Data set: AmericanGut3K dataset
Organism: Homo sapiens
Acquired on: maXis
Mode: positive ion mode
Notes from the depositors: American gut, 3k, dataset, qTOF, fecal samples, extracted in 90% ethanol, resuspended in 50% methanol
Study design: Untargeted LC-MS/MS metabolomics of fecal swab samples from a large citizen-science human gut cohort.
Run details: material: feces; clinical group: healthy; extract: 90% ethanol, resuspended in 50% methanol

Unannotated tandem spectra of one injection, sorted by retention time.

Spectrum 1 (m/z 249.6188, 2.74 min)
145.018[786] 161.062[1783] 163.028[1853] 174.075[1294]
183.077[1414] 189.045[2540] 205.092[1583] 207.052[2500]
227.103[10000] 233.070[1703]

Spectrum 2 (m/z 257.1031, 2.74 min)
147.037[4600] 160.048[2791] 179.000[2145] 182.058[4470]
204.068[1628] 205.016[3074] 231.030[1525] 235.084[1990]
240.194[1240] 257.100[10000]

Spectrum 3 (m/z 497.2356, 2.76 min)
437.234[762] 495.240[10000] 497.237[8223]

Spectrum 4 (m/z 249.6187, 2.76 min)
145.016[1937] 161.066[2207] 163.025[1456] 174.070[1682]
183.077[2207] 189.037[2388] 205.092[1517] 207.053[2943]
227.105[10000] 233.069[3724]

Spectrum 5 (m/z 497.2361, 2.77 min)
437.236[840] 495.241[10000] 497.236[2422]

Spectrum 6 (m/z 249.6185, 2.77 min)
161.064[4873] 163.029[3031] 163.076[1359] 183.076[4956]
189.041[2493] 196.083[2096] 205.089[6371] 207.052[2633]
227.104[10000] 233.064[2747]

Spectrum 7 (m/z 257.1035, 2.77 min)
138.035[3403] 159.051[5106] 160.046[4820] 181.064[4395]
182.061[5035] 183.077[3261] 184.082[3970] 204.064[4965]
207.066[3403] 257.102[10000]

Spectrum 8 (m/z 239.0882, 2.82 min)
135.045[1160] 138.072[928] 165.017[754] 166.102[898]
201.126[1014] 208.075[1102] 217.145[956] 223.056[1681]
234.233[754] 239.088[10000]

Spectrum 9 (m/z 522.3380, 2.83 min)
89.059[4280] 133.085[4575] 177.111[2072] 221.137[685]
265.165[463] 503.306[10000] 504.308[2400] 505.310[510]
520.332[8984] 522.337[597]

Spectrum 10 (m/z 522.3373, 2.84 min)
89.059[4131] 133.085[4055] 177.111[1910] 221.138[692]
265.163[400] 503.305[10000] 504.309[2283] 505.313[447]
520.332[8687] 522.336[463]

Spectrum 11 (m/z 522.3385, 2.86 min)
89.059[3921] 133.085[4165] 177.111[2072] 221.137[726]
503.306[10000] 504.310[2080] 505.313[486] 520.333[8511]
522.338[431]

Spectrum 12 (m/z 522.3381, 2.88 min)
89.059[4221] 133.085[4243] 177.112[2091] 221.139[553]
503.306[10000] 504.309[2142] 520.333[9199] 522.341[504]
